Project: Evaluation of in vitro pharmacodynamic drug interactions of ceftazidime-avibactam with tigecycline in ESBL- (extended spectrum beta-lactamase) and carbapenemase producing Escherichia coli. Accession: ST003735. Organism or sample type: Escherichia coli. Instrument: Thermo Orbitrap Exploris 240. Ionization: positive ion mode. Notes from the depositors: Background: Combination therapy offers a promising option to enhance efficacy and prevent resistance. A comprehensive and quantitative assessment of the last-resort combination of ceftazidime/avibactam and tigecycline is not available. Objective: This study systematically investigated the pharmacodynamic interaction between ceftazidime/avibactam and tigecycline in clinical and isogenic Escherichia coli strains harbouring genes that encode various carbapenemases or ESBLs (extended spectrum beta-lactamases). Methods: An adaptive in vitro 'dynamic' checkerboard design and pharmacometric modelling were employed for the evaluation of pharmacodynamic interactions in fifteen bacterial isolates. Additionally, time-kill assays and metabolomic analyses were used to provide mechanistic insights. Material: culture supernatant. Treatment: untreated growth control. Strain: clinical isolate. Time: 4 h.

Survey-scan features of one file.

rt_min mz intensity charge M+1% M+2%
0.72 672.5244 6.8e5 1 33 -
0.72 507.2709 6.6e5 - - -
0.72 357.1904 5.8e5 - - -
0.72 405.2264 5.7e5 - - -
0.72 404.2275 5.2e5 - - -
0.72 408.3680 5.1e5 - - -
0.73 333.2995 6.7e6 1 20 -
0.73 350.3261 5.8e6 1 21 8
0.73 512.4151 3.0e6 1 30 -
0.73 468.3889 2.8e6 1 28 -
0.73 556.4412 2.6e6 1 31 5
0.73 424.3628 2.4e6 1 24 -
0.73 600.4672 2.2e6 1 34 8
0.73 644.4932 1.8e6 1 37 -
0.73 406.2431 1.7e6 1 19 -
0.73 318.2399 1.4e6 1 22 -
0.73 688.5191 1.3e6 1 37 10
0.73 380.3367 1.0e6 1 28 -
0.73 540.4462 1.0e6 1 36 -
0.73 319.2838 1.0e6 1 22 -
0.73 570.4567 1.0e6 1 31 -
0.73 482.4046 9.2e5 1 26 -
0.73 526.4307 9.1e5 1 36 -
0.73 151.0962 8.8e5 - - -
0.73 394.3524 8.7e5 - - -
0.73 614.4827 8.7e5 1 33 -
0.73 584.4722 8.7e5 1 31 -
0.73 363.3101 8.3e5 1 30 -
0.73 732.5451 8.2e5 1 35 -
0.73 628.4984 8.1e5 1 32 -
0.73 496.4203 8.1e5 1 37 -
0.73 269.1381 7.9e5 - - -
0.73 438.3784 7.0e5 1 28 -
0.73 475.2969 6.5e5 1 34 -
0.73 658.5086 6.4e5 1 47 -
0.73 336.3105 5.8e5 - - -
0.73 702.5345 5.2e5 1 42 -
0.73 241.1432 5.2e5 - - -
0.75 680.4790 6.6e6 1 49 11
0.75 536.1647 4.4e6 1 42 25
0.75 338.3413 3.7e6 1 25 -
0.75 504.3230 1.1e6 1 31 -
0.75 263.2367 6.9e5 - - -
0.75 322.2009 6.0e5 - - -
0.75 610.1831 6.0e5 1 48 -
0.75 468.3680 5.8e5 - - -
0.75 454.3523 5.2e5 - - -
0.76 280.2632 6.0e6 1 19 2
0.76 268.2269 4.3e6 1 18 -
0.76 312.2530 2.4e6 1 18 18
0.76 432.2377 2.3e6 - - -
0.76 292.2269 2.2e6 1 19 -
0.76 336.2505 1.2e6 - - -
0.76 270.2425 9.4e5 1 16 -
0.76 334.2349 9.1e5 1 19 -
0.76 279.2316 8.1e5 1 20 -
0.76 304.2017 5.1e5 - - -
0.78 387.1928 3.7e6 1 21 -
0.78 294.2424 3.6e6 1 18 -
0.78 313.2483 2.2e6 1 20 -
0.78 314.2687 1.8e6 1 18 -
0.78 228.1956 1.7e6 1 16 -
0.78 310.2374 1.5e6 - - -
0.78 338.2662 8.7e5 - - -
0.78 322.1581 6.1e5 - - -
0.78 350.2298 5.9e5 - - -
0.79 298.2737 3.6e6 1 19 -
0.79 299.2326 3.4e6 1 18 -
0.79 316.2843 1.9e6 1 18 -
0.79 252.2320 1.1e6 - - -
0.79 308.2218 5.2e5 - - -
0.81 370.2698 6.4e6 - - -
0.81 333.2169 2.1e6 - - -
0.81 347.2326 2.0e6 1 21 -
0.81 278.2476 1.1e6 - - -
0.81 200.1643 1.1e6 - - -
0.81 309.2270 1.1e6 - - -
0.81 380.2541 8.7e5 - - -
0.81 344.2423 7.9e5 - - -
0.81 315.1911 7.5e5 - - -
0.81 270.3154 6.8e5 - - -
0.81 328.2479 6.6e5 - - -
0.82 227.1752 6.6e6 1 12 -
0.82 356.2541 5.1e6 - - -
0.82 297.2170 2.8e6 - - -
0.82 327.1912 2.7e6 - - -
0.82 305.1857 2.7e6 1 18 -
0.82 354.2384 1.7e6 1 25 -
0.82 315.2275 1.6e6 - - -
0.82 331.2010 1.2e6 - - -
0.82 398.2283 1.1e6 - - -
0.82 181.1334 9.6e5 - - -
0.82 420.2490 7.8e5 - - -
0.82 301.1755 6.3e5 - - -
0.82 352.2230 5.5e5 - - -
0.84 489.3065 5.3e6 - - -
0.84 271.2014 5.1e6 1 16 -
0.84 213.1595 4.6e6 1 12 -
0.84 505.3013 2.5e6 - - -
0.84 552.3387 2.5e6 - - -
